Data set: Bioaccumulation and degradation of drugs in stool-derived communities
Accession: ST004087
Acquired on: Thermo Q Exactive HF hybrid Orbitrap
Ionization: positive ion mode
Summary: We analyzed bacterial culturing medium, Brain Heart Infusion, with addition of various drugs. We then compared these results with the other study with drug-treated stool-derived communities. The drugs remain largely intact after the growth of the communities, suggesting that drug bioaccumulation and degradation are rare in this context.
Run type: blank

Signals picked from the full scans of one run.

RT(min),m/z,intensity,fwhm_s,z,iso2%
0.65,73.0846,1.1e5,23,-,-
0.65,339.3453,1.0e5,6,-,-
0.65,355.0409,7.6e4,6,-,-
0.65,137.0709,7.4e4,5,-,-
0.65,187.0965,6.3e4,3,-,-
0.66,140.1070,8.2e4,8,-,-
0.66,101.0793,6.7e4,5,-,-
0.66,302.9156,3.4e5,12,-,-
0.66,201.9758,1.2e5,5,-,-
0.66,115.0949,1.1e5,29,-,-
0.66,118.9431,9.5e4,5,-,-
0.66,432.8220,7.2e4,3,-,-
0.66,200.1918,7.0e4,3,-,-
0.67,242.0110,1.6e5,3,-,-
0.67,117.1024,9.6e4,15,-,-
0.67,503.7539,7.0e4,3,-,-
0.68,404.8160,1.5e5,9,-,-
0.68,185.1147,1.1e5,7,-,-
0.68,357.8768,8.6e4,6,-,-
0.68,221.9940,6.9e4,3,-,-
0.68,199.9753,7.3e5,6,-,-
0.68,318.8866,5.5e5,19,-,-
0.68,182.9975,2.5e5,13,-,-
0.68,111.5219,1.2e5,5,-,-
0.68,144.9883,1.1e5,4,-,-
0.68,218.9812,1.1e5,4,-,-
0.68,182.2932,8.8e4,6,-,-
0.68,144.9505,8.5e4,9,-,-
0.68,145.0150,6.2e4,5,-,-
0.69,72.0449,1.7e5,8,-,-
0.69,241.0019,1.4e5,6,-,-
0.69,158.9490,1.2e5,3,-,-
0.69,277.8602,9.5e4,3,-,-
0.69,215.9798,9.2e4,5,-,-
0.69,143.9624,9.0e4,22,-,-
0.69,358.9623,8.7e4,5,-,-
0.69,144.0655,7.6e4,3,-,-
0.70,110.5221,7.2e5,10,-,-
0.70,299.9127,5.2e5,7,-,-
0.70,276.8968,9.3e4,4,-,-
0.70,147.9774,8.4e4,6,-,-
0.70,158.0965,8.4e4,4,-,-
0.70,301.9126,8.0e4,4,-,-
0.70,237.1962,1.9e5,8,-,-
0.70,478.8226,1.4e5,5,-,-
0.70,211.1442,1.4e5,14,-,-
0.70,187.1264,9.2e4,5,-,-
0.70,81.0452,7.9e4,8,-,-
0.71,183.0295,2.6e5,5,-,-
0.71,194.1176,1.5e5,6,-,-
0.72,208.1543,1.5e5,7,-,-
0.72,437.7960,1.4e5,9,-,-
0.72,304.9164,1.3e5,9,-,-
0.72,263.0576,1.3e5,10,-,-
0.72,192.1021,7.1e4,3,-,-
0.72,203.1265,6.8e4,2,-,-
0.73,331.9152,2.7e5,3,-,-
0.73,197.1673,8.4e4,7,-,-
0.73,708.5116,8.4e4,3,-,-
0.73,183.9850,3.5e5,4,-,-
0.73,201.9992,2.0e5,9,-,-
0.73,566.5700,1.7e5,10,-,-
0.73,234.0972,1.4e5,4,-,-
0.73,172.1526,1.2e5,54,-,-
0.73,144.9887,1.2e5,5,-,-
0.73,120.0558,1.1e5,19,-,-
0.73,228.2323,9.7e4,3,-,-
0.73,536.1654,8.7e4,6,-,-
0.73,372.9775,8.5e4,2,-,-
0.73,267.1718,8.5e4,4,-,-
0.74,143.0815,2.5e5,11,-,-
0.74,182.9415,2.4e5,7,-,-
0.74,167.1008,2.3e5,15,-,-
0.74,100.9326,1.9e5,13,-,-
0.74,415.9440,1.6e5,7,-,-
0.74,331.0773,1.3e5,6,-,-
0.74,336.3111,1.1e5,8,-,-
0.74,108.5177,1.1e5,8,-,-
0.74,114.9667,1.0e5,11,-,-
0.75,396.2932,1.1e5,4,-,-
0.75,113.0711,1.1e5,3,-,-
0.75,318.9078,1.1e5,5,-,-
0.75,189.1234,1.0e5,5,-,-
0.75,244.1908,9.9e4,5,-,-
0.75,100.5102,9.4e4,2,-,-
0.75,214.0343,9.0e4,6,-,-
0.75,171.1380,8.9e4,5,-,-
0.75,131.0816,1.4e5,2,-,-
0.75,199.1078,1.0e5,2,-,-
0.76,200.1645,2.1e5,101,-,-
0.76,117.1469,1.8e5,10,-,-
0.76,126.1366,1.1e5,7,-,-
0.76,231.1703,9.6e4,24,-,-
0.77,269.0219,2.8e5,2,-,-
0.77,227.9953,1.8e5,2,-,-
0.77,251.1275,6.3e4,3,-,-
0.77,373.9254,1.3e5,2,-,-
0.77,452.9338,1.2e5,7,-,-
0.77,108.0446,8.7e4,14,-,-
0.77,196.1208,6.6e4,5,-,-
